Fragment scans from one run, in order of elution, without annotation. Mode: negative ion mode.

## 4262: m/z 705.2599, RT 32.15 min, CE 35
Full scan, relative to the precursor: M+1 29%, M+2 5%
247.210 : 42
359.219 : 999
360.106 : 270
369.010 : 27
463.185 : 34
498.035 : 43
501.474 : 20
502.245 : 26
508.296 : 20
533.241 : 25
542.354 : 23
544.148 : 27
545.811 : 45
600.202 : 64
606.132 : 36
642.097 : 43
656.351 : 33
661.508 : 107
687.755 : 100
688.384 : 23

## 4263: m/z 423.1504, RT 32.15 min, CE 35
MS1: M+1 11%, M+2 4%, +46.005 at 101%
142.840 : 51
148.989 : 59
161.054 : 90
172.929 : 129
175.015 : 318
191.141 : 61
217.178 : 47
243.082 : 69
251.199 : 54
261.151 : 74
291.251 : 210
293.049 : 54
305.312 : 107
335.167 : 53
343.125 : 47
361.220 : 102
363.175 : 475
375.086 : 72
377.208 : 112
379.093 : 58
404.322 : 60
405.311 : 999

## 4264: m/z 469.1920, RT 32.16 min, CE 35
157.022 : 50
175.057 : 65
192.956 : 52
293.181 : 114
297.083 : 31
306.210 : 20
307.236 : 101
337.291 : 399
346.280 : 28
355.129 : 30
379.973 : 27
409.196 : 171
423.333 : 999
424.751 : 118
425.389 : 251
451.377 : 189

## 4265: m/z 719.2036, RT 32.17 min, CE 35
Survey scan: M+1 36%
343.181 : 30
359.204 : 999
368.030 : 24
384.216 : 24
506.057 : 27
521.376 : 20
549.566 : 21
586.351 : 21
595.490 : 22
599.279 : 28
633.301 : 47
657.152 : 130
659.406 : 39
675.209 : 578
700.357 : 135
701.314 : 43

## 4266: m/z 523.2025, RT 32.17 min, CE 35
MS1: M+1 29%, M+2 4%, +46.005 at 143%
156.857 : 99
179.054 : 187
237.197 : 181
297.193 : 210
309.173 : 88
328.151 : 108
329.212 : 79
337.320 : 252
343.267 : 598
347.003 : 89
361.102 : 92
375.108 : 102
378.265 : 136
391.377 : 116
408.120 : 87
425.204 : 111
430.270 : 195
463.058 : 182
477.330 : 599
479.217 : 103
487.448 : 105
505.204 : 999

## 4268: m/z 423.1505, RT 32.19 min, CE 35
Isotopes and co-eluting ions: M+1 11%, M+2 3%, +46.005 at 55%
157.016 : 193
161.065 : 52
173.100 : 351
174.921 : 262
179.087 : 110
243.107 : 124
261.000 : 185
271.060 : 89
287.229 : 55
291.145 : 178
305.117 : 102
335.188 : 60
361.213 : 82
362.064 : 98
363.268 : 782
375.288 : 102
377.245 : 159
379.175 : 54
387.253 : 84
392.862 : 67
404.390 : 131
405.231 : 999

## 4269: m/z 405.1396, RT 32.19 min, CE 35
225.111 : 29
343.197 : 21
345.199 : 410
359.242 : 999
361.068 : 27
363.212 : 75
369.158 : 24
387.159 : 88

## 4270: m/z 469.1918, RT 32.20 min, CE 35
157.034 : 44
160.928 : 26
174.958 : 59
193.133 : 24
293.346 : 136
296.072 : 48
337.240 : 104
340.676 : 22
351.339 : 36
395.232 : 21
408.218 : 27
409.331 : 97
423.361 : 999
425.099 : 155
433.231 : 70
450.540 : 85
451.296 : 160

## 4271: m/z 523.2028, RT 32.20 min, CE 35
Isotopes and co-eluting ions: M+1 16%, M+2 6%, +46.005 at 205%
178.991 : 146
191.172 : 94
193.003 : 76
232.788 : 90
285.289 : 153
293.187 : 81
296.844 : 77
297.835 : 140
301.234 : 128
343.373 : 388
361.339 : 105
389.315 : 132
405.386 : 113
407.330 : 141
433.428 : 78
435.051 : 126
463.244 : 325
477.290 : 799
479.464 : 164
487.183 : 163
493.476 : 545
505.224 : 999

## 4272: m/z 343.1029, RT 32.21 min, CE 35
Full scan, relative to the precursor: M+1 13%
181.060 : 24
237.055 : 999

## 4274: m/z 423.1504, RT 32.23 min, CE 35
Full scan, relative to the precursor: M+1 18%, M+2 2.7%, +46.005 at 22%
130.934 : 52
148.998 : 48
157.031 : 227
160.923 : 54
173.044 : 294
175.023 : 472
179.096 : 45
192.982 : 65
214.959 : 52
243.173 : 74
250.895 : 75
261.173 : 49
291.128 : 81
305.271 : 100
335.309 : 45
361.221 : 210
363.182 : 580
377.160 : 198
379.424 : 46
387.162 : 83
404.712 : 119
405.314 : 999

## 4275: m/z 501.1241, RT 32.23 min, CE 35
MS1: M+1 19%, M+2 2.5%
163.048 : 999
174.984 : 52
325.085 : 67
337.210 : 198
439.251 : 64
441.023 : 26
455.253 : 34
457.211 : 35
483.234 : 141

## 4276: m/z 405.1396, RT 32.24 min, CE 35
178.841 : 30
241.103 : 27
311.192 : 20
345.191 : 182
359.144 : 999
363.371 : 28
387.184 : 31
388.340 : 23

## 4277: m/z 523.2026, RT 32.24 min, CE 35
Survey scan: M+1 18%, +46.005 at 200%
193.085 : 62
253.015 : 104
285.214 : 103
305.245 : 67
335.236 : 101
337.196 : 103
343.304 : 569
345.031 : 108
347.375 : 184
359.158 : 172
361.171 : 69
381.208 : 71
405.490 : 48
430.909 : 46
437.149 : 97
461.195 : 47
463.354 : 171
477.151 : 704
479.025 : 118
493.293 : 94
505.250 : 999
514.863 : 198

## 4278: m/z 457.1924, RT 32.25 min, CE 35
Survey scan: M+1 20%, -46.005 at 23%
411.240 : 999

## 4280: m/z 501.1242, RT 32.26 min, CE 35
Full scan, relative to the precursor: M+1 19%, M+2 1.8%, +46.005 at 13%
163.014 : 999
325.232 : 106
337.171 : 148
439.126 : 47
455.384 : 44
483.215 : 137

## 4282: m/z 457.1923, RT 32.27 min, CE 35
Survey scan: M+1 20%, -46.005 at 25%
411.216 : 999

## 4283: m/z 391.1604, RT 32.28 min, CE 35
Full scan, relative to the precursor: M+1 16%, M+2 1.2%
112.925 : 39
119.160 : 34
158.897 : 20
161.043 : 34
162.004 : 73
178.942 : 31
179.941 : 24
212.262 : 43
229.168 : 32
269.202 : 24
305.131 : 71
318.162 : 34
332.172 : 32
346.332 : 999
348.069 : 88
374.179 : 128
375.173 : 34

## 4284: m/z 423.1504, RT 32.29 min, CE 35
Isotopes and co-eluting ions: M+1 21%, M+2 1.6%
128.934 : 65
130.869 : 76
143.111 : 59
149.077 : 40
156.980 : 196
172.973 : 221
174.955 : 418
175.905 : 56
178.996 : 55
191.057 : 74
193.029 : 104
215.013 : 109
243.032 : 42
261.201 : 62
335.130 : 54
361.211 : 56
363.039 : 733
364.124 : 240
387.307 : 76
388.050 : 57
405.173 : 999
406.351 : 444

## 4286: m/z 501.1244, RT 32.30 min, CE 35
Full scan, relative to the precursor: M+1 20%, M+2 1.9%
162.929 : 999
175.011 : 78
325.126 : 87
337.116 : 259
424.151 : 26
439.257 : 81
455.226 : 58
457.254 : 55
465.234 : 20
483.323 : 118

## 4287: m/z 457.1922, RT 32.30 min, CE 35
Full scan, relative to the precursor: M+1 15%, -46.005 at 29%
411.271 : 999

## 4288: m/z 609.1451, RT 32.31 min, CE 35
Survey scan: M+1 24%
201.051 : 43
217.178 : 42
231.147 : 52
240.125 : 62
241.021 : 70
254.979 : 56
256.952 : 51
271.194 : 86
283.030 : 63
284.097 : 999
285.051 : 684
299.139 : 701
309.143 : 104
327.064 : 342
339.224 : 125
351.186 : 57
357.126 : 121
465.226 : 41
483.361 : 60
565.362 : 110
573.295 : 46
591.319 : 115

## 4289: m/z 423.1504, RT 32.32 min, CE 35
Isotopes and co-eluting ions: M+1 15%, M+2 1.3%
128.897 : 31
130.989 : 55
142.856 : 47
148.990 : 36
157.046 : 182
161.030 : 44
173.067 : 264
174.881 : 455
179.017 : 44
191.080 : 113
192.978 : 70
215.031 : 85
291.318 : 55
305.298 : 59
335.131 : 40
361.239 : 96
363.186 : 612
364.267 : 133
379.256 : 42
387.237 : 51
405.185 : 999
406.294 : 216

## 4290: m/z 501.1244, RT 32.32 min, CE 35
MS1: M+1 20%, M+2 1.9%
163.040 : 999
164.058 : 206
174.977 : 22
325.150 : 94
326.246 : 42
337.157 : 212
338.142 : 66
439.188 : 53
440.283 : 40
457.533 : 32
458.335 : 39
483.134 : 88
484.358 : 107
493.884 : 21

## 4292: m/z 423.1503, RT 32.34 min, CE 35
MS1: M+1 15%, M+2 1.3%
129.036 : 54
131.044 : 77
142.967 : 43
156.897 : 227
173.053 : 274
174.895 : 543
178.954 : 47
191.062 : 92
192.942 : 58
215.005 : 72
235.098 : 54
291.230 : 55
305.174 : 91
306.053 : 61
335.143 : 46
343.163 : 58
361.238 : 104
363.230 : 828
364.190 : 156
387.229 : 119
405.193 : 999
406.232 : 296

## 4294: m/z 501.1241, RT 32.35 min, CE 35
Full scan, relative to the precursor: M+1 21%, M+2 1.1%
162.998 : 999
164.049 : 153
174.949 : 47
325.090 : 110
337.223 : 160
338.127 : 32
439.389 : 27
455.264 : 20
483.233 : 118
484.336 : 76

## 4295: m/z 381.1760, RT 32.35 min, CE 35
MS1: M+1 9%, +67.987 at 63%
249.202 : 24
291.249 : 162
317.204 : 273
335.301 : 28
345.328 : 42
363.196 : 999

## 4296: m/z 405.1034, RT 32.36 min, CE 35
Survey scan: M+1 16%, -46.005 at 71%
155.135 : 101
179.030 : 150
180.132 : 136
203.130 : 125
243.881 : 253
260.100 : 105
261.327 : 77
276.258 : 217
276.997 : 83
317.162 : 82
328.224 : 143
329.223 : 115
332.866 : 160
334.004 : 231
345.306 : 75
359.136 : 367
360.201 : 999
362.357 : 286
364.279 : 75
371.245 : 81
388.175 : 515
389.259 : 85

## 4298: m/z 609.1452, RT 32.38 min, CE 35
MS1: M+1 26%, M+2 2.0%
211.235 : 59
217.064 : 45
241.153 : 55
255.200 : 44
256.134 : 47
271.097 : 97
284.085 : 999
285.084 : 863
295.088 : 49
297.129 : 91
299.086 : 776
309.089 : 62
327.163 : 366
339.090 : 127
351.136 : 95
357.177 : 150
369.192 : 40
483.348 : 49
499.339 : 41
565.191 : 65
573.280 : 60
591.306 : 119

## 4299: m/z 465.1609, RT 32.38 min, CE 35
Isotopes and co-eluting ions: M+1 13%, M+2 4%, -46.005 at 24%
295.270 : 29
303.240 : 64
379.237 : 20
381.195 : 39
405.226 : 21
419.252 : 999
421.327 : 39
429.235 : 225
447.093 : 165

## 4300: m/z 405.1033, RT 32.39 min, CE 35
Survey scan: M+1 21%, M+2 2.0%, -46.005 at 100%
181.022 : 106
242.110 : 70
245.208 : 76
268.961 : 184
282.074 : 64
283.064 : 80
315.808 : 61
327.050 : 91
343.168 : 264
344.018 : 321
346.303 : 84
358.404 : 229
360.331 : 999
361.696 : 181
362.406 : 302
363.143 : 67
364.229 : 200
383.804 : 132
384.866 : 107
387.429 : 477
388.202 : 391
389.140 : 61

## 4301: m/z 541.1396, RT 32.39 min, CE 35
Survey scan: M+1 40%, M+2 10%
197.088 : 27
308.090 : 43
359.075 : 113
361.216 : 61
377.261 : 25
379.317 : 114
393.382 : 34
411.188 : 110
425.262 : 71
443.196 : 112
453.206 : 999
460.991 : 32
469.217 : 27
478.654 : 53
479.310 : 319
487.200 : 392
493.271 : 27
495.025 : 104
496.151 : 32
497.337 : 79
505.335 : 187
523.167 : 202

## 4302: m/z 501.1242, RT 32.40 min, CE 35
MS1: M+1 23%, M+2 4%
163.008 : 999
164.053 : 120
175.040 : 46
325.208 : 113
337.223 : 195
338.139 : 32
439.153 : 60
455.342 : 41
456.296 : 20
457.338 : 35
483.193 : 165
484.317 : 47

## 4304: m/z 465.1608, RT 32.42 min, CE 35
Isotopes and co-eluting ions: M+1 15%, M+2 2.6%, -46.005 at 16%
285.215 : 29
303.235 : 28
393.153 : 30
405.171 : 21
419.280 : 999
421.415 : 38
429.308 : 160
447.186 : 52

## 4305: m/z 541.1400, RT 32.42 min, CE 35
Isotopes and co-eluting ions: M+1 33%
197.109 : 40
308.125 : 29
342.971 : 24
359.191 : 99
361.288 : 33
379.374 : 140
411.365 : 72
443.286 : 57
451.374 : 27
453.197 : 999
461.071 : 27
479.244 : 290
481.244 : 27
487.259 : 303
495.358 : 93
497.255 : 93
505.295 : 188
523.320 : 133

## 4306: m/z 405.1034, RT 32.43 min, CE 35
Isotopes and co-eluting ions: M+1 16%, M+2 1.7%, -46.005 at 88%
141.161 : 72
160.970 : 29
198.159 : 32
198.895 : 51
200.050 : 63
204.222 : 54
225.145 : 56
239.029 : 43
243.032 : 39
244.162 : 51
244.785 : 60
259.931 : 63
275.954 : 39
277.305 : 42
286.297 : 73
320.222 : 47
338.240 : 48
344.088 : 266
360.082 : 999
361.797 : 136
363.255 : 46
388.395 : 410

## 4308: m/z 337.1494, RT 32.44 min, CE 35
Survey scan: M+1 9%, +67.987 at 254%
101.055 : 31
113.112 : 41
143.168 : 26
157.082 : 127
160.971 : 48
173.193 : 24
175.111 : 314
178.848 : 24
191.066 : 21
265.079 : 26
277.089 : 259
291.150 : 999
293.302 : 54
307.191 : 24
319.225 : 138

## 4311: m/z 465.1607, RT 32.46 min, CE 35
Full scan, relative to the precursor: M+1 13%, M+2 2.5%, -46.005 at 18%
303.075 : 62
375.262 : 23
419.180 : 999
421.270 : 24
429.185 : 156
447.159 : 53

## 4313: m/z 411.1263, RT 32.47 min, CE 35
118.036 : 40
142.991 : 31
144.008 : 53
161.038 : 104
233.032 : 28
279.208 : 999
293.088 : 22
341.209 : 79
351.196 : 32
362.053 : 95
364.257 : 21
369.296 : 28

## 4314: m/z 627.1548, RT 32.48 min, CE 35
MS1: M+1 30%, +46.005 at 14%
198.952 : 24
241.146 : 118
285.118 : 999
387.212 : 22
451.294 : 35
465.253 : 36
491.290 : 81
501.263 : 264
507.029 : 23
517.180 : 50
559.282 : 24
583.411 : 74
608.306 : 88
609.487 : 27

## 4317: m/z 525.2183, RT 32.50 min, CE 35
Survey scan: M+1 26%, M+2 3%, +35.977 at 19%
156.927 : 130
173.030 : 248
175.038 : 103
179.000 : 59
214.981 : 70
308.208 : 43
335.152 : 66
345.341 : 117
349.324 : 150
353.026 : 42
355.135 : 56
375.322 : 160
419.281 : 69
445.163 : 47
453.268 : 50
465.136 : 133
479.344 : 837
481.317 : 81
489.199 : 83
505.258 : 63
506.312 : 79
507.342 : 999

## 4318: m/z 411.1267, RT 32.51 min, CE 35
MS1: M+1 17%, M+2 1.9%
117.958 : 84
144.041 : 108
160.964 : 106
233.126 : 38
279.215 : 999
341.167 : 54
362.126 : 35
364.374 : 40
365.279 : 38

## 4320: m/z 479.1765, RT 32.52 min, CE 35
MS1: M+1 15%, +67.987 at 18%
160.982 : 24
173.077 : 24
174.942 : 75
179.045 : 48
193.001 : 743
215.023 : 45
235.111 : 282
277.169 : 25
293.130 : 39
337.211 : 300
347.208 : 62
355.233 : 44
359.300 : 28
361.334 : 29
363.245 : 999
365.113 : 24
367.142 : 24
419.288 : 216
420.264 : 101
433.277 : 150
435.063 : 58
461.361 : 225

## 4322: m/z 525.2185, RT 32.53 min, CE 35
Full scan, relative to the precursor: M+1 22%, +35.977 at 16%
157.060 : 125
173.069 : 77
174.938 : 117
246.102 : 82
273.317 : 29
335.177 : 46
349.205 : 42
353.293 : 40
355.195 : 46
363.153 : 40
375.180 : 136
381.318 : 34
403.141 : 44
407.220 : 50
445.373 : 109
453.327 : 50
465.332 : 107
479.301 : 944
481.132 : 48
489.167 : 55
506.668 : 103
507.344 : 999

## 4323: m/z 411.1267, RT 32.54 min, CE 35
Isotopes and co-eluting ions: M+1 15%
117.998 : 60
144.064 : 108
161.024 : 61
178.990 : 26
233.057 : 42
279.141 : 999
293.220 : 33
341.224 : 43
362.174 : 41
364.244 : 39
365.201 : 50

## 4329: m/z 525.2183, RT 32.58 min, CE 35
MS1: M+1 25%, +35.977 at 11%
156.876 : 83
173.073 : 75
174.867 : 117
190.940 : 62
214.978 : 67
235.121 : 27
322.953 : 25
335.191 : 165
363.347 : 45
375.176 : 50
393.383 : 27
407.281 : 58
445.280 : 39
449.080 : 23
465.262 : 424
477.299 : 28
479.263 : 656
489.221 : 204
507.320 : 999

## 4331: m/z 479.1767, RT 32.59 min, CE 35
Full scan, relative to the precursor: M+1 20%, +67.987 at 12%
143.048 : 36
148.816 : 47
157.030 : 50
160.927 : 65
173.039 : 53
175.069 : 134
179.090 : 37
191.151 : 64
193.128 : 655
223.046 : 39
235.070 : 222
337.096 : 405
347.154 : 87
355.355 : 40
363.270 : 999
391.193 : 31
393.117 : 41
419.294 : 223
420.423 : 91
433.204 : 249
435.323 : 76
461.271 : 386

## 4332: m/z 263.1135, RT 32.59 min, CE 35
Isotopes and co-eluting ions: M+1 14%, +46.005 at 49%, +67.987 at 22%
100.880 : 380
131.165 : 286
138.999 : 68
140.919 : 83
159.121 : 295
160.916 : 239
173.216 : 157
175.018 : 782
213.197 : 128
218.994 : 150
220.008 : 238
226.992 : 337
244.205 : 116
245.201 : 999
246.156 : 120

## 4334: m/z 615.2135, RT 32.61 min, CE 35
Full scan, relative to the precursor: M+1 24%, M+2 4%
205.183 : 115
300.352 : 73
307.141 : 82
358.926 : 208
393.215 : 182
435.498 : 342
453.138 : 74
457.150 : 46
483.720 : 92
485.390 : 119
499.559 : 170
525.188 : 242
528.517 : 94
543.646 : 123
557.258 : 165
570.492 : 999
571.629 : 310
583.538 : 167
584.443 : 81
585.202 : 145
595.480 : 144
597.658 : 228

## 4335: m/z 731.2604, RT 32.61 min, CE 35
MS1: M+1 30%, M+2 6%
262.809 : 39
392.404 : 75
423.317 : 999
477.371 : 75
480.100 : 88
554.387 : 582
555.275 : 209
577.328 : 68
595.337 : 63
609.479 : 42
610.327 : 35
625.354 : 74
628.447 : 92
643.482 : 356
644.466 : 173
669.612 : 38
687.434 : 88
700.503 : 40
708.846 : 41
712.254 : 133
713.653 : 97
714.304 : 37

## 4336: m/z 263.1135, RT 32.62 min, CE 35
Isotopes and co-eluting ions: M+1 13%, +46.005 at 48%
96.924 : 370
117.100 : 110
135.051 : 198
136.919 : 81
145.032 : 638
159.100 : 177
161.002 : 135
169.173 : 148
175.895 : 75
180.976 : 81
190.962 : 567
202.996 : 483
206.126 : 766
219.015 : 370
221.157 : 350
227.022 : 635
245.056 : 999
249.060 : 58

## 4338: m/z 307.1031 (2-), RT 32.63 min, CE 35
135.023 : 28
142.906 : 25
189.018 : 179
197.349 : 20
201.247 : 23
219.248 : 27
241.217 : 999
263.153 : 40
275.301 : 39
289.192 : 138
292.199 : 47

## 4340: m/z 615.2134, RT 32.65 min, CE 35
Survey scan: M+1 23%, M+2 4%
212.236 : 51
263.027 : 547
306.342 : 418
325.256 : 71
391.371 : 94
436.203 : 177
439.335 : 134
440.182 : 199
471.305 : 182
485.857 : 233
489.434 : 160
499.460 : 231
523.204 : 104
541.436 : 96
563.103 : 181
571.230 : 719
573.096 : 137
577.355 : 64
583.538 : 71
586.413 : 227
591.302 : 304
597.833 : 999

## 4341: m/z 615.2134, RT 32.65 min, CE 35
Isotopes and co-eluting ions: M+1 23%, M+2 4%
263.233 : 171
303.326 : 294
307.895 : 711
340.185 : 148
359.675 : 265
372.387 : 200
394.087 : 158
424.189 : 263
440.031 : 620
468.457 : 275
474.322 : 187
480.376 : 166
484.394 : 462
529.329 : 767
530.201 : 450
568.471 : 404
572.751 : 744
580.296 : 634
593.660 : 477
596.282 : 586
598.297 : 999
606.860 : 574

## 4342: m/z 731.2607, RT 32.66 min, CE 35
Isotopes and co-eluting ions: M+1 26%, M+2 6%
405.951 : 26
423.214 : 999
463.373 : 29
554.337 : 181
555.320 : 40
626.536 : 32
628.720 : 28
638.947 : 34
643.373 : 80
644.488 : 106
645.450 : 36
687.095 : 27
695.062 : 26
713.301 : 59

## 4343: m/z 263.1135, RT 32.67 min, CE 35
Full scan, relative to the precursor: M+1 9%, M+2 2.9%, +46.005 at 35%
98.889 : 109
101.079 : 248
149.936 : 69
167.118 : 151
173.015 : 198
175.052 : 213
201.832 : 209
213.088 : 267
218.947 : 999
221.047 : 293
234.748 : 344
247.858 : 126

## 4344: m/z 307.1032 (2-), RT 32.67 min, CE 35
130.098 : 109
189.105 : 111
197.085 : 40
241.222 : 999
253.265 : 26
263.041 : 31
289.108 : 60
292.154 : 77

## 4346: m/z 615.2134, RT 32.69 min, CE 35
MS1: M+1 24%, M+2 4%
228.079 : 158
263.191 : 260
284.811 : 64
306.965 : 310
392.716 : 175
439.182 : 219
461.385 : 100
489.367 : 137
491.024 : 259
492.981 : 210
499.378 : 156
509.043 : 93
543.433 : 468
580.317 : 201
585.189 : 236
597.532 : 999

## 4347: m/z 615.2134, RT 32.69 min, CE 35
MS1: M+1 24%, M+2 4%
262.892 : 582
263.896 : 999
271.924 : 103
307.854 : 129
336.376 : 151
353.156 : 88
423.184 : 120
435.996 : 128
453.216 : 136
481.684 : 106
484.561 : 176
499.343 : 121
504.242 : 146
529.472 : 361
554.465 : 133
556.150 : 295
557.219 : 133
571.310 : 867
587.437 : 140
595.440 : 109
597.374 : 219
598.287 : 215

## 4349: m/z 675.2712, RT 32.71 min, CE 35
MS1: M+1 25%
234.944 : 262
263.254 : 204
307.265 : 263
329.065 : 151
342.333 : 476
358.276 : 395
367.374 : 896
541.148 : 117
544.113 : 177
571.278 : 999
589.484 : 678
605.372 : 244
631.158 : 443
657.189 : 716

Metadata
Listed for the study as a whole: Petroselinum crispum, blank sample
Acquired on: LTQ-FT (Thermo Fisher Scientific)
This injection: organism: Petroselinum crispum; tissue: shoot; cultivar: Paramount
Dataset: LC-MS analysis of parsley
Repository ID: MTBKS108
